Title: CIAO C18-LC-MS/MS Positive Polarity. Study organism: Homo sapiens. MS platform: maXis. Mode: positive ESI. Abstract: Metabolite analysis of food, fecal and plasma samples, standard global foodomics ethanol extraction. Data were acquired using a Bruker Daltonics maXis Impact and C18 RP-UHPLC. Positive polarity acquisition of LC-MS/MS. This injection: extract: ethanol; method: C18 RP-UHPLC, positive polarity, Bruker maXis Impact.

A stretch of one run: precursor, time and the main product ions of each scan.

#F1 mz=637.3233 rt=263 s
343.166 38
344.173 100
345.176 19
469.257 17
470.262 6
512.241 13
513.244 5
637.323 36

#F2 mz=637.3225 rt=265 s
148.077 5
166.087 3
179.105 4
195.105 3
197.081 4
209.080 6
211.093 3
223.099 4
253.104 4
267.120 4
271.116 4
271.147 4
273.162 4
281.136 4
295.156 5
301.153 3
303.169 3
311.149 4
329.156 8
341.154 5
343.166 40
344.175 100
345.176 24
346.179 5
357.159 4
359.209 3
363.135 4
375.120 3
394.183 8
395.165 3
468.245 3
469.255 18
470.254 6
512.237 10
513.240 7
637.320 42

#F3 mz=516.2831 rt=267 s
89.060 4
97.063 2
115.079 2
123.042 2
126.090 2
133.087 8
137.059 2
144.078 4
164.071 2
166.088 2
174.068 2
177.111 3
181.084 3
195.099 3
197.081 2
209.081 2
209.121 2
255.119 3
269.133 3
277.099 2
283.117 2
285.121 2
303.122 2
303.169 4
325.156 2
343.164 5
359.126 4
365.145 2
377.135 5
378.139 2
389.172 2
415.347 2
513.274 5
513.777 4
514.278 5
516.284 100

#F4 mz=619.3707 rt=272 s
125.992 3
269.937 4
289.945 6
290.928 5
291.939 4
311.949 4
329.958 4
331.954 11
333.949 4
351.961 9
353.956 5
373.965 5
393.972 21
395.968 3
413.978 13
415.972 15
455.988 19
457.984 6
475.994 22
477.989 40
478.989 4
540.006 100
541.010 10
558.018 33
559.019 3

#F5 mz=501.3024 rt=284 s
89.060 8
121.065 9
123.042 16
123.081 13
133.086 13
181.082 8
182.088 7
193.087 11
195.102 7
197.081 13
209.076 10
211.093 8
223.098 7
232.095 18
237.112 9
239.124 8
251.127 7
255.116 8
260.091 7
267.161 7
281.139 7
283.115 7
285.122 9
287.139 8
311.143 7
331.134 12
345.143 27
357.178 9
375.156 100
376.161 26
377.167 25
390.187 7
401.136 7
410.207 9
470.230 7
499.291 12

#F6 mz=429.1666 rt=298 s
182.096 5
199.124 4
200.107 3
225.102 7
241.134 50
242.137 9
243.113 4
267.117 6
269.094 8
285.125 83
286.127 11
311.101 3
327.097 6
329.115 30
330.120 5
343.129 22
344.134 5
369.111 3
387.120 100
388.123 18
429.165 9

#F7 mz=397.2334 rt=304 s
109.102 3
123.044 6
123.081 9
126.092 4
137.056 3
138.055 10
166.087 46
167.088 3
168.102 5
177.090 8
179.067 4
180.103 4
195.101 4
208.097 100
209.080 17
223.096 5
226.109 16
227.112 4

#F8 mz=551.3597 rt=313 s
97.065 3
123.042 6
123.081 3
137.058 4
181.087 5
197.081 3
209.078 3
251.126 4
299.176 11
300.186 24
301.192 64
302.195 14
323.149 3
325.164 3
424.260 3
425.263 4
426.276 100
427.279 27
428.279 4
549.346 8
551.360 51

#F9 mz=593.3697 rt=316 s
97.067 10
123.043 27
123.081 13
179.107 9
181.083 9
195.100 10
197.081 11
237.112 9
251.123 9
253.138 8
255.120 9
267.124 11
271.114 11
299.140 20
299.176 14
300.184 10
307.149 9
313.162 9
323.150 13
329.161 11
345.183 32
346.182 14
394.216 15
422.243 100
423.251 98
424.257 41
425.262 8
465.230 13
466.235 41
470.264 75
471.271 13
547.327 33
548.327 9
549.339 8
590.308 9
591.308 29

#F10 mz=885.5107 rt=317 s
111.046 4
123.042 6
123.083 4
137.096 4
169.089 5
179.069 5
193.085 4
194.085 5
197.079 7
211.093 6
223.135 4
285.132 5
295.150 4
311.149 4
313.130 4
341.169 5
343.171 10
344.173 9
419.176 4
437.217 6
439.199 5
455.233 4
468.251 13
485.237 4
490.243 4
507.271 4
517.271 4
593.330 6
594.332 5
595.354 4
758.423 5
760.426 19
761.442 10
762.434 4
883.495 17
885.509 100

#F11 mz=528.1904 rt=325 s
97.065 8
123.041 21
123.081 12
126.091 21
137.058 6
137.095 6
139.077 8
179.105 8
181.083 12
195.099 11
197.081 9
209.079 19
209.116 6
211.093 6
223.095 10
237.112 9
251.125 10
253.103 6
267.123 18
268.125 7
281.135 10
283.118 14
295.116 7
295.153 8
307.114 9
321.123 17
325.161 6
339.175 7
367.128 51
368.132 11
403.107 100
404.109 20
405.105 27
406.104 9
473.311 9
526.350 11

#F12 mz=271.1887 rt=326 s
81.072 13
85.065 4
93.071 6
95.087 14
97.064 8
99.044 5
105.069 8
107.087 16
108.092 5
109.069 5
110.104 4
111.044 7
111.080 7
113.060 4
119.087 7
123.082 11
133.070 6
135.081 14
139.007 5
145.101 5
147.079 6
153.092 7
172.123 4
177.125 5
179.108 7
187.070 4
211.096 5
254.114 5
271.188 100

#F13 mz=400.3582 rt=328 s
85.033 1
91.054 1
95.088 1
97.065 1
98.097 1
99.044 1
101.061 1
107.088 1
109.104 1
123.040 1
123.083 2
125.060 1
131.072 1
139.006 2
139.078 1
145.103 1
149.132 1
163.114 1
165.054 1
167.068 1
175.031 1
179.107 1
181.081 1
193.086 1
197.076 1
211.092 1
231.085 6
231.172 1
232.089 1
255.126 1
267.125 1
325.158 1
343.211 1
398.339 1
400.358 100

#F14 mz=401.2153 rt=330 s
97.065 1
123.042 2
123.081 1
173.077 2
231.084 45
232.088 5
267.119 1
343.213 6
383.201 4
401.215 100

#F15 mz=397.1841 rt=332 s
97.064 52
105.079 31
121.066 48
122.106 27
123.041 77
123.080 71
124.081 27
133.102 27
135.118 29
137.095 56
139.077 33
149.014 27
151.049 31
163.074 43
163.098 26
169.086 45
171.117 28
179.069 40
184.127 31
193.085 29
195.101 27
197.156 62
207.099 34
209.080 98
209.112 39
219.100 30
223.133 31
231.083 100
237.114 54
251.131 32
267.121 69
307.162 28
323.144 47
337.199 35
343.214 43
395.204 74

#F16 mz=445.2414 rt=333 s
217.105 5
275.111 50
276.113 5
387.235 7
427.234 4
445.241 100

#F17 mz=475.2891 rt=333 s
95.085 3
97.065 4
107.088 2
109.101 2
119.086 3
121.102 3
123.042 6
123.081 7
131.086 2
133.101 2
137.057 3
137.095 3
139.008 5
139.073 2
165.090 3
169.085 4
179.067 2
179.107 2
181.085 4
193.086 3
195.103 4
197.080 4
203.108 3
209.079 7
251.122 2
253.110 3
255.125 5
265.137 2
267.121 3
271.118 5
305.157 33
306.156 3
327.185 2
472.262 3
473.326 3
475.287 100

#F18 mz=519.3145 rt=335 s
95.085 1
97.066 1
109.064 1
115.075 1
123.041 2
123.081 3
125.095 1
135.080 1
137.059 1
137.096 1
139.010 1
139.075 1
153.091 1
163.116 1
165.092 1
181.086 1
183.064 1
195.101 1
197.079 1
198.155 1
209.078 1
211.092 1
223.092 1
237.106 1
239.095 1
251.126 1
253.149 1
255.119 2
269.138 1
271.110 1
329.159 1
349.184 19
350.188 5
351.190 1
357.147 1
519.315 100

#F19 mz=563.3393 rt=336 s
107.085 1
111.080 1
113.060 1
123.042 2
123.080 1
124.045 1
137.059 1
139.112 1
151.075 1
169.088 1
181.085 1
197.081 1
198.158 1
209.075 1
211.093 1
213.110 1
223.097 1
249.109 1
251.126 1
265.107 1
267.121 1
279.123 1
281.133 1
283.109 1
293.137 1
295.115 1
297.128 1
319.186 1
323.147 1
335.153 1
393.210 16
394.215 2
395.218 1
561.276 1
561.341 1
563.340 100

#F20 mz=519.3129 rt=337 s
99.047 5
109.102 3
111.081 4
121.104 3
123.043 10
123.081 9
137.058 4
139.009 4
147.081 4
153.089 5
155.105 3
161.137 3
169.089 5
181.083 9
182.089 3
183.062 4
195.101 7
197.081 6
209.082 4
213.110 3
223.096 4
233.077 3
235.131 3
237.111 5
251.128 6
255.119 9
267.123 4
271.116 3
277.143 3
279.121 6
293.133 3
313.154 3
349.184 12
350.191 7
517.269 5
519.313 100

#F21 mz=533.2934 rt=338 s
95.048 1
97.065 1
99.046 1
121.102 1
123.044 3
123.081 3
124.049 1
131.070 2
137.059 4
139.074 1
179.069 1
181.084 1
197.079 3
197.117 1
209.077 2
253.103 1
255.122 3
267.119 2
269.138 2
271.117 1
293.168 1
295.152 1
305.158 7
306.162 2
329.158 1
345.156 1
363.163 27
364.165 3
431.263 1
457.273 1
475.288 10
476.290 2
515.282 3
531.285 1
531.355 1
533.294 100

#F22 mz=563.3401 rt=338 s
95.088 1
97.065 2
115.076 1
123.041 2
123.080 2
137.058 2
138.030 1
165.091 2
167.072 1
169.086 2
179.066 3
179.105 1
181.086 1
187.093 1
193.086 2
195.100 2
197.079 3
197.155 2
209.083 3
223.097 3
236.133 1
239.090 1
253.138 2
255.121 2
269.140 2
271.113 2
281.141 1
311.144 2
323.146 2
329.154 2
339.142 1
345.152 1
393.212 15
394.220 2
561.340 1
563.341 100

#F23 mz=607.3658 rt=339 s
97.067 2
109.065 1
113.061 1
123.043 4
123.081 4
137.058 3
139.007 1
139.073 1
179.106 2
181.052 1
183.062 1
193.082 1
195.102 2
197.078 3
197.152 1
205.090 1
209.081 2
211.095 2
237.112 1
239.095 1
251.129 1
255.124 2
267.120 1
281.132 1
309.166 1
321.130 1
323.145 2
329.157 2
335.181 1
341.154 1
345.150 1
351.177 1
437.238 13
438.242 2
605.310 2
607.367 100

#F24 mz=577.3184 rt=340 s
123.042 7
123.083 4
131.072 2
137.059 2
139.075 3
149.095 2
153.092 3
181.082 3
183.102 2
195.100 2
197.078 4
209.082 2
237.114 3
239.129 2
251.086 2
251.125 2
255.121 4
271.116 2
283.117 3
293.137 2
293.172 2
295.116 2
295.150 3
297.131 2
307.154 2
309.129 2
313.162 2
329.155 3
349.182 4
351.148 2
407.190 12
408.192 3
519.314 8
559.314 2
575.310 3
577.320 100

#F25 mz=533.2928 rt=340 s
95.050 4
97.066 5
121.066 4
123.043 19
123.082 14
125.060 5
137.058 9
139.006 5
139.075 6
153.055 5
153.091 6
163.075 4
165.053 5
165.091 5
169.083 6
179.065 4
181.082 5
193.081 6
197.079 8
211.094 5
237.110 4
253.109 4
255.120 15
265.102 4
271.115 5
277.109 5
283.116 5
291.123 5
329.158 5
339.182 4
341.154 4
345.162 4
363.162 26
475.289 6
531.369 6
533.293 100

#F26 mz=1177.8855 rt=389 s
339.270 6
357.280 100
358.283 27
359.286 3
375.290 17
376.294 5
785.593 13
786.596 7

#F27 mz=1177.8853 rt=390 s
339.269 7
357.280 100
358.283 26
359.286 4
375.290 17
376.294 5
785.592 11
786.595 6

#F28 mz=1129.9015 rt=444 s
195.139 3
323.275 5
341.285 14
342.288 4
359.295 100
360.299 27
361.302 3

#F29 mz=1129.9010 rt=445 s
149.133 3
195.139 4
249.186 3
263.201 3
323.274 5
341.285 15
342.288 4
359.295 100
360.299 26
361.302 3

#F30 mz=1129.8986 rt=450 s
149.133 4
163.149 4
169.122 4
177.166 3
181.123 4
209.155 4
223.170 3
263.203 3
323.277 5
339.268 8
340.275 4
341.286 15
342.291 3
357.280 50
358.282 17
359.295 100
360.299 23
361.303 4
375.290 42
376.294 10
751.585 3

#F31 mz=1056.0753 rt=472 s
247.146 16
272.109 39
275.142 20
322.211 18
346.176 20
385.188 27
393.248 22
403.198 67
404.199 25
454.211 57
455.212 23
472.223 30
496.260 44
516.281 42
517.284 24
567.299 27
586.307 18
587.323 41
609.343 54
622.034 23
644.344 20
678.366 71
679.364 28
680.372 21
696.381 27
698.388 47
747.352 38
748.354 17
791.451 100
792.449 36
809.461 20
860.431 46
861.439 23
922.541 37
923.547 21
973.521 25

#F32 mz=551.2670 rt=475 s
97.066 10
123.042 14
123.080 9
137.058 12
137.096 6
163.110 5
179.107 6
181.084 8
193.085 10
195.099 6
197.079 7
211.096 9
223.093 5
235.130 7
237.111 8
251.125 14
255.122 6
265.104 6
267.125 6
271.117 5
279.157 6
293.136 6
295.116 13
295.154 5
307.153 6
309.136 7
309.168 7
323.143 7
451.250 6
495.273 13
523.271 36
524.277 16
536.244 5
549.299 5
549.370 7
551.268 100

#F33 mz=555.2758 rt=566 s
123.042 100
123.081 54
135.079 24
137.058 23
137.097 26
138.064 22
139.076 31
177.090 25
179.069 40
179.108 30
181.083 86
183.062 24
193.086 36
195.101 48
197.081 42
209.079 34
211.094 25
223.094 29
235.132 34
237.111 62
237.146 22
251.127 31
253.107 36
255.120 43
265.107 22
267.119 30
269.136 26
279.125 22
295.117 44
295.155 58
297.129 24
309.168 29
311.146 37
313.164 37
329.159 27
553.291 24

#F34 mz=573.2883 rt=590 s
97.065 19
123.043 79
123.081 49
137.058 40
137.097 19
139.073 26
177.090 27
179.104 26
181.084 58
183.063 26
193.085 21
195.100 36
197.080 66
209.078 44
211.095 26
223.094 35
235.132 18
237.109 40
239.125 18
251.129 24
253.142 23
255.122 65
267.123 25
269.135 18
271.116 20
283.115 26
295.153 27
311.149 25
313.164 40
325.162 20
327.143 19
329.159 100
341.156 20
571.304 30
571.468 79
573.288 25

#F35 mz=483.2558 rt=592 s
97.065 34
107.086 18
109.101 50
121.064 23
123.043 100
123.081 58
124.085 27
125.021 25
125.061 18
137.059 38
139.075 34
153.090 25
165.053 23
179.070 35
179.105 20
181.083 50
183.063 27
193.084 36
195.100 32
197.079 25
207.099 26
209.079 57
223.093 33
235.131 45
237.110 74
253.107 28
255.121 43
267.121 28
279.117 19
283.115 29
293.173 22
295.149 30
335.183 19
351.176 26
481.242 25
483.257 52

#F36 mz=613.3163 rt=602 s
97.066 26
109.101 36
123.042 100
123.082 56
137.058 67
137.096 26
139.076 24
179.070 34
179.106 40
181.085 55
183.064 54
193.084 29
195.099 72
197.080 44
207.100 23
209.079 51
211.094 32
221.115 24
235.133 25
237.111 65
251.127 29
255.121 61
295.150 33
307.154 30
309.133 36
309.169 30
311.145 36
313.165 42
323.148 32
325.164 31
329.159 76
339.141 23
341.157 52
351.177 23
367.172 24
613.319 35

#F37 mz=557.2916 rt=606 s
107.085 22
113.061 19
121.063 30
123.042 100
123.081 51
124.087 20
137.058 43
163.074 20
165.091 24
177.091 27
179.071 30
179.107 20
181.084 87
183.065 22
193.083 35
195.101 28
197.080 38
209.079 50
211.095 24
223.092 34
235.132 27
237.111 55
239.089 19
251.125 36
253.105 31
255.122 54
283.118 23
295.118 25
295.154 29
307.151 24
311.150 29
313.162 28
329.158 32
341.160 23
555.275 27
557.298 21

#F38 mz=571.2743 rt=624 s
97.065 34
109.065 24
109.101 23
111.081 21
113.061 28
121.102 21
123.042 100
123.081 67
123.116 27
124.088 21
137.059 64
137.096 32
138.065 29
139.075 35
177.089 29
179.106 26
181.085 63
183.064 35
193.084 30
195.098 40
197.079 80
209.079 59
211.094 32
223.094 41
237.111 45
253.104 26
255.123 68
265.104 25
267.123 24
269.138 21
283.118 23
295.153 28
311.148 41
313.161 46
325.160 27
329.156 92

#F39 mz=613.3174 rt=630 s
97.065 29
109.103 26
113.060 25
121.063 26
121.101 37
123.042 85
123.081 51
124.087 34
137.058 64
169.087 25
177.091 30
179.104 33
181.085 63
183.063 30
193.086 34
195.100 72
197.080 42
209.081 50
211.094 28
223.095 35
237.111 51
239.089 24
251.129 26
253.107 33
255.120 52
295.153 47
307.155 24
309.131 33
311.144 30
313.162 50
323.148 44
325.163 30
329.157 100
339.143 25
341.160 43
611.313 24

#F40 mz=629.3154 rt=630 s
97.065 23
121.063 18
123.043 58
123.080 35
124.087 22
137.058 56
138.064 18
153.053 15
163.073 16
179.069 19
181.084 41
183.064 17
195.099 33
197.079 37
209.080 39
211.095 17
223.094 17
235.132 17
237.112 26
237.144 16
251.126 24
253.107 27
255.121 48
281.137 16
283.116 17
309.131 17
311.145 26
313.162 30
323.148 35
325.162 19
329.158 100
330.162 16
341.158 27
627.335 15
627.534 56
629.322 20
